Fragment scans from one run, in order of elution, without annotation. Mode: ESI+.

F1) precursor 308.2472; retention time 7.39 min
M/Z	INTENSITY (%)
131.0896	3.2
173.1182	3.0
174.1246	2.9
182.1222	5.7
249.1696	4.6
253.1861	4.7
271.1955	5.4
272.1949	3.1
289.2025	3.9
308.2463	100.0

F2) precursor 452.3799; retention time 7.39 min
M/Z	INTENSITY (%)
164.1141	7.8
173.1174	13.5
191.1258	12.1
308.2476	100.0
308.7481	54.7
309.2471	14.5
309.7547	12.4
327.2114	9.6
345.2320	14.3
373.2227	7.2

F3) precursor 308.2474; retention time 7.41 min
M/Z	INTENSITY (%)
182.1228	5.2
212.2162	4.1
235.1044	3.8
241.0466	4.1
251.1687	5.5
271.1943	4.4
273.2587	4.2
274.8910	3.8
306.2518	4.8
308.2458	100.0

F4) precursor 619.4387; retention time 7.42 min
M/Z	INTENSITY (%)
143.0880	8.5
235.1410	7.1
301.2223	6.5
311.2688	7.0
345.2936	6.9
429.1266	7.4
435.2424	6.9
531.4631	6.7
617.3920	8.8
619.4391	100.0

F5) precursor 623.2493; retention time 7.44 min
M/Z	INTENSITY (%)
311.2632	12.3
490.1924	9.4
503.2665	11.9
547.2318	20.9
549.2147	17.2
563.2308	11.9
577.2602	8.7
620.4424	30.0
621.3775	20.3
623.2493	100.0

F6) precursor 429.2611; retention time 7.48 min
M/Z	INTENSITY (%)
156.8481	7.0
187.1470	7.8
226.9522	9.4
373.7425	6.7
391.3602	7.0
426.2625	7.4
426.3402	9.5
427.3027	21.5
427.3358	14.3
429.2601	100.0

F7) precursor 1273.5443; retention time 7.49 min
M/Z	INTENSITY (%)
180.0760	9.9
226.9488	9.0
281.1026	8.8
285.1587	10.5
394.2753	9.4
739.3185	9.0
755.3588	9.4
911.3763	11.3
986.3979	9.9
1273.5513	100.0

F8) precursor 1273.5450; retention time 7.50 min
M/Z	INTENSITY (%)
273.1579	8.6
375.3024	7.5
567.2554	8.5
653.2841	9.8
713.4273	8.8
739.3075	9.6
997.3860	7.8
1202.8142	7.7
1251.4423	8.3
1273.5415	100.0

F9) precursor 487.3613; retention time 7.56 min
M/Z	INTENSITY (%)
122.0977	9.4
147.1108	7.3
169.1211	7.0
212.0364	7.2
374.1848	7.5
402.3065	7.0
444.2823	8.5
485.1747	7.0
485.2317	7.3
487.3589	100.0

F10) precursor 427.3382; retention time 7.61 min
M/Z	INTENSITY (%)
105.0744	6.6
139.0764	6.8
181.1192	6.4
183.1444	7.1
256.1358	6.7
263.1979	7.2
285.1789	9.6
348.2736	7.1
425.3187	11.8
427.3380	100.0

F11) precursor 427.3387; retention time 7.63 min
M/Z	INTENSITY (%)
125.1404	6.2
179.1451	6.3
199.1475	5.6
210.0790	5.9
235.0860	5.9
271.1551	5.3
327.2436	5.6
424.1485	5.9
425.3185	7.3
427.3401	100.0

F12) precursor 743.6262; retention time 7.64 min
M/Z	INTENSITY (%)
262.1748	11.2
336.3270	11.4
369.2985	9.4
370.2989	8.2
373.2267	5.1
374.3019	100.0
375.3039	21.9
376.3141	8.6
392.3142	11.1
393.3122	5.7

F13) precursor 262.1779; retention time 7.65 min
M/Z	INTENSITY (%)
151.1087	7.0
159.9668	6.2
164.0733	7.0
184.0910	6.5
190.1101	9.0
218.0399	6.4
229.1579	7.1
230.0717	9.0
243.1617	6.4
262.1768	100.0

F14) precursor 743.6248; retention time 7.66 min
M/Z	INTENSITY (%)
262.1782	9.0
352.3238	6.1
369.2958	9.9
370.3004	10.7
372.2832	5.3
374.3028	100.0
375.3062	27.1
376.3121	14.1
377.2663	5.0
392.3130	15.9

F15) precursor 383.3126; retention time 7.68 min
M/Z	INTENSITY (%)
100.0796	5.7
176.1528	5.3
179.0671	11.1
214.1808	9.3
240.1729	5.2
303.7076	5.3
322.2189	5.3
367.2213	5.8
381.3007	14.7
383.3138	100.0

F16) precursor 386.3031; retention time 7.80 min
M/Z	INTENSITY (%)
286.3126	0.7
311.2520	0.7
330.2062	0.8
332.3544	0.7
381.2715	0.7
381.3453	0.7
383.3122	15.3
383.3636	1.2
384.3170	17.7
386.3032	100.0

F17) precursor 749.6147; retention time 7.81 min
M/Z	INTENSITY (%)
233.1006	5.2
318.6880	5.8
346.1780	5.3
369.2898	5.0
374.3050	10.0
383.3137	14.4
386.3029	100.0
387.3040	19.4
392.3135	11.0
625.2308	7.0

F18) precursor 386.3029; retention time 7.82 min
M/Z	INTENSITY (%)
191.9587	1.0
314.3540	1.2
326.3063	1.0
336.3395	1.1
343.0192	1.0
359.2491	1.0
368.3102	1.5
383.3147	25.4
384.3162	18.0
386.3030	100.0

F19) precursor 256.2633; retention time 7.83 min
M/Z	INTENSITY (%)
97.0976	3.8
102.1007	1.9
159.1397	2.6
193.9992	1.8
196.0560	2.1
222.9548	1.9
223.1510	2.1
232.9365	2.1
236.2135	2.1
256.2629	100.0

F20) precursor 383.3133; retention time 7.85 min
M/Z	INTENSITY (%)
200.1457	1.3
247.7672	1.3
274.1323	1.5
316.9882	1.2
322.0615	1.7
345.9779	1.4
366.8903	1.5
374.1579	1.5
381.2404	1.4
383.3124	100.0

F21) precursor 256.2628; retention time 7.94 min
M/Z	INTENSITY (%)
109.0987	10.5
129.0671	5.3
129.9913	5.7
153.1265	5.5
188.0057	6.0
189.1590	5.9
190.0015	7.4
215.1430	5.5
233.8943	5.6
256.2623	100.0

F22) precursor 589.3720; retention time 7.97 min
M/Z	INTENSITY (%)
109.0675	3.0
251.1584	3.3
361.2079	2.9
411.4117	3.1
419.2473	6.6
421.2535	4.2
428.7477	3.1
586.3781	4.2
587.3948	4.7
589.3714	100.0

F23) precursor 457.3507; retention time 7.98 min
M/Z	INTENSITY (%)
137.1234	8.1
145.8873	7.7
153.0970	8.3
252.1791	7.4
325.2867	19.8
381.2638	9.8
431.2860	7.2
440.3646	7.4
455.2351	9.5
457.3487	100.0

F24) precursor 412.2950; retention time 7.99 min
M/Z	INTENSITY (%)
299.1909	2.2
311.2652	1.5
358.3102	2.1
376.3188	100.0
376.8153	1.6
377.3211	21.4
378.3241	2.7
389.3349	1.5
393.3546	1.6
412.2957	36.4

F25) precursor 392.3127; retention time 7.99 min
M/Z	INTENSITY (%)
111.1161	17.1
262.1776	33.7
301.2838	16.5
319.2996	44.3
336.3253	100.0
337.3228	26.1
354.3314	18.2
356.3291	23.7
372.3060	27.2
392.3126	31.3

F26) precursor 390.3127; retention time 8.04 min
M/Z	INTENSITY (%)
262.1765	13.8
301.2886	15.5
319.2984	100.0
320.3033	27.8
336.3262	97.6
337.3285	20.2
354.3367	22.9
355.3203	17.9
372.3035	28.0
374.3026	14.9

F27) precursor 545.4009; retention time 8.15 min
M/Z	INTENSITY (%)
149.0216	10.7
158.9639	11.1
251.1625	20.2
262.1755	29.0
263.1231	9.9
487.0441	9.9
498.4824	9.5
499.0024	10.5
543.3408	13.7
545.4033	100.0

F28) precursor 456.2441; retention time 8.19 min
M/Z	INTENSITY (%)
201.1709	7.8
263.1688	7.3
266.1379	7.7
376.3163	100.0
377.3235	37.0
390.2781	7.2
421.3497	9.6
436.2395	7.2
439.3537	11.4
456.2495	13.8

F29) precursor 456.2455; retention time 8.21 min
M/Z	INTENSITY (%)
167.1392	7.3
225.0966	7.0
293.1933	8.2
333.1677	11.0
343.2145	7.7
358.3141	11.5
376.3193	100.0
377.3196	22.2
423.7100	7.5
456.2457	24.0

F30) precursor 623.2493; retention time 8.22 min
M/Z	INTENSITY (%)
223.1896	10.0
277.2157	10.2
420.3409	10.0
455.2272	10.2
504.2173	10.5
547.2166	13.1
563.2184	16.4
621.3873	16.6
621.4269	13.7
623.2492	100.0

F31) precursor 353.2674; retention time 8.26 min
M/Z	INTENSITY (%)
95.1016	20.2
142.1551	24.4
309.3163	23.5
313.2943	20.8
319.2987	19.3
331.3024	29.5
337.3059	22.6
338.3426	20.2
351.2806	44.3
353.2682	100.0

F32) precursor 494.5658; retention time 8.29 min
M/Z	INTENSITY (%)
103.0360	8.8
146.1108	7.6
243.1058	9.0
268.8755	7.5
288.9161	15.9
321.0517	7.6
327.2328	8.2
441.3466	10.6
460.7644	8.0
494.5648	100.0

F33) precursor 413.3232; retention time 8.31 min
M/Z	INTENSITY (%)
177.1077	8.3
189.1040	7.2
247.1193	6.9
251.1542	8.3
304.2631	13.1
371.1535	13.3
376.3216	20.5
377.3209	10.5
411.3593	8.3
413.3234	100.0

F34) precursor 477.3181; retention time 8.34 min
M/Z	INTENSITY (%)
131.0326	3.5
216.1308	3.8
251.1608	11.7
367.2945	3.6
376.3239	3.5
378.3660	3.8
393.0903	3.5
461.3496	4.7
475.3435	4.3
477.3174	100.0

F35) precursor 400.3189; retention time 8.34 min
M/Z	INTENSITY (%)
191.1762	5.9
219.1315	5.9
326.2864	6.9
354.6837	5.8
363.2814	5.9
380.3131	8.3
397.3189	10.5
398.2938	16.2
398.3253	15.7
400.3177	100.0

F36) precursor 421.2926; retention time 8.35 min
M/Z	INTENSITY (%)
160.1253	5.7
193.1205	7.6
217.1209	5.9
251.1623	100.0
252.1650	21.0
301.2185	5.7
325.2267	6.6
354.2677	6.3
373.2345	7.4
381.2032	12.8

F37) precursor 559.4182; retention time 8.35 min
M/Z	INTENSITY (%)
162.1465	5.0
210.1336	5.1
276.9372	5.1
277.1757	10.3
279.1009	5.3
282.2812	5.6
329.1725	8.4
331.1833	5.3
557.4038	5.0
559.4194	100.0

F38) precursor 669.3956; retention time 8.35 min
M/Z	INTENSITY (%)
125.0580	7.9
135.8398	7.9
139.0082	10.8
226.9438	8.3
365.1198	11.0
400.3282	8.3
589.3616	11.2
639.4066	8.9
667.5150	9.8
669.3956	100.0

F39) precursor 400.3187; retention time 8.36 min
M/Z	INTENSITY (%)
228.1946	5.5
233.1065	5.9
269.1041	5.6
273.1479	5.7
313.1763	7.3
340.3406	5.7
397.2938	6.6
398.2964	8.3
398.3273	14.0
400.3179	100.0

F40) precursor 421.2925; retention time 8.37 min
M/Z	INTENSITY (%)
95.0860	4.8
193.1174	9.0
251.1613	100.0
252.1626	33.7
288.9250	4.8
353.2593	8.1
381.1974	8.1
394.3145	4.6
407.4365	5.3
412.7002	4.8

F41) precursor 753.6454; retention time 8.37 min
M/Z	INTENSITY (%)
133.0704	2.1
188.0765	2.1
376.3163	27.2
377.3203	8.0
378.3177	2.8
398.3335	3.2
400.3179	100.0
401.3214	25.8
402.3214	5.0
751.5394	2.7

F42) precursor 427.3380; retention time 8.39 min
M/Z	INTENSITY (%)
119.0946	8.3
121.1013	8.3
227.9122	7.8
307.2695	8.0
324.3300	8.0
330.2426	8.1
393.3469	8.7
424.3984	8.1
425.2858	31.3
427.3372	100.0

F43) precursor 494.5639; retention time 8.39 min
M/Z	INTENSITY (%)
183.0258	11.4
195.1373	7.4
211.1216	6.8
288.9166	11.1
323.1483	6.8
373.1538	9.3
376.3286	7.7
427.2775	7.0
491.3574	8.8
494.5635	100.0

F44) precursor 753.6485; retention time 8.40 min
M/Z	INTENSITY (%)
162.1414	8.8
376.3153	44.3
397.3319	10.1
400.3165	100.0
401.2294	9.2
401.3221	29.1
414.1328	8.6
565.2961	10.8
661.1386	8.6
750.5309	9.2

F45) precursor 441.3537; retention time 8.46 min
M/Z	INTENSITY (%)
161.0309	4.1
181.1594	4.5
226.9549	3.6
365.3141	5.7
374.3161	4.6
376.3184	9.1
388.7463	3.6
424.4234	3.7
425.3441	4.5
441.3545	100.0

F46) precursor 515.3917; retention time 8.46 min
M/Z	INTENSITY (%)
180.9880	5.7
246.1223	5.6
262.1592	5.6
305.1523	7.3
360.1475	6.1
397.7053	6.1
435.8739	6.6
477.3509	6.0
512.3400	5.6
515.3906	100.0

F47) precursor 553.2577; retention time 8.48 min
M/Z	INTENSITY (%)
118.0500	6.7
191.1736	6.4
198.9986	7.1
203.1076	7.4
330.2315	7.6
393.1457	6.4
399.3142	6.5
538.0168	6.7
551.3871	10.2
553.2550	100.0

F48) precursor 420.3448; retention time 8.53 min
M/Z	INTENSITY (%)
137.0837	10.5
248.1987	10.6
249.2064	33.5
251.1627	25.0
264.1910	14.3
278.2091	21.4
290.2136	25.3
291.2163	9.1
402.3340	24.5
420.3452	100.0

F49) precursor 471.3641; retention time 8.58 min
M/Z	INTENSITY (%)
228.9591	5.0
241.2474	5.6
242.1386	6.1
328.1984	4.7
403.1095	5.1
417.6927	4.8
437.3084	5.3
452.2552	5.3
468.5363	5.7
471.3637	100.0

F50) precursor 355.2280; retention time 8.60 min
M/Z	INTENSITY (%)
97.0976	5.6
211.1795	5.1
301.2910	4.9
319.3002	8.6
320.2993	4.8
325.2125	4.2
331.2984	6.6
335.2967	6.1
353.2689	8.2
355.2284	100.0

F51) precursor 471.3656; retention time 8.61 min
M/Z	INTENSITY (%)
161.1142	8.5
179.0625	7.9
209.1568	8.1
244.2927	7.2
272.1161	6.9
273.1645	7.0
403.0695	6.6
426.3689	6.7
469.5511	6.9
471.3654	100.0

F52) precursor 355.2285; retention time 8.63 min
M/Z	INTENSITY (%)
151.1485	6.7
165.1637	7.5
193.1600	11.1
276.1660	6.5
319.2962	7.8
327.1534	7.2
332.3035	6.6
336.3264	11.3
353.2669	22.5
355.2275	100.0

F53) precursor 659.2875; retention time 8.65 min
M/Z	INTENSITY (%)
138.0643	9.0
183.0475	8.3
231.1115	8.1
251.1624	10.8
329.0789	8.4
339.2853	41.4
341.1602	7.9
622.3209	9.0
657.3668	9.0
659.2887	100.0

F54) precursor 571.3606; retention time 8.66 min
M/Z	INTENSITY (%)
200.1206	5.8
229.1580	6.8
251.1604	6.8
342.2124	5.7
349.1991	6.0
401.2258	6.3
402.2374	9.7
568.3718	7.1
569.0980	7.4
571.3604	100.0

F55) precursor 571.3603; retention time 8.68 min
M/Z	INTENSITY (%)
251.1625	8.8
339.2000	8.5
401.2244	16.3
404.2614	6.5
504.3077	8.5
517.2305	9.3
531.6882	6.8
569.2328	6.7
569.3896	9.6
571.3610	100.0

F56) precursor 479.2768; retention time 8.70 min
M/Z	INTENSITY (%)
167.1083	8.1
179.1238	8.7
200.0727	8.7
273.1413	21.0
295.2246	10.6
399.2428	8.4
463.3193	10.7
477.3232	21.6
477.3925	15.8
479.2763	100.0

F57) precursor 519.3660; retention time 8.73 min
M/Z	INTENSITY (%)
221.1396	6.3
227.1737	6.2
251.1608	6.1
479.2771	11.5
485.3052	6.5
486.8817	7.0
516.4026	8.8
517.3491	7.3
517.3856	14.5
519.3633	100.0

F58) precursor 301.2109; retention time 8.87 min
M/Z	INTENSITY (%)
124.1183	6.0
212.8662	5.6
235.1288	5.5
239.2289	5.5
240.2423	16.6
257.2480	10.1
257.2806	6.6
258.2498	26.3
299.3116	5.6
301.2112	100.0

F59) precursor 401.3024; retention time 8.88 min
M/Z	INTENSITY (%)
162.0402	16.4
173.0956	43.5
191.1046	25.6
229.1610	15.1
325.2484	21.3
355.1864	17.3
372.3048	17.6
382.3256	20.7
399.3235	68.8
401.3020	100.0

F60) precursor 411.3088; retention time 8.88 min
M/Z	INTENSITY (%)
173.0417	12.6
173.0931	14.8
191.1140	27.1
191.1434	11.9
301.2083	24.5
302.2140	15.9
327.2184	13.0
393.3138	13.2
409.3362	15.9
411.3065	100.0

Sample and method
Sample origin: Cyanobacteria
Acquired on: maXis
Preparation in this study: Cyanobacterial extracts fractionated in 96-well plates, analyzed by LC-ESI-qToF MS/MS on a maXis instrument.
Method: LC-ESI-qToF MS/MS, maXis
Title: Cyanobacteria
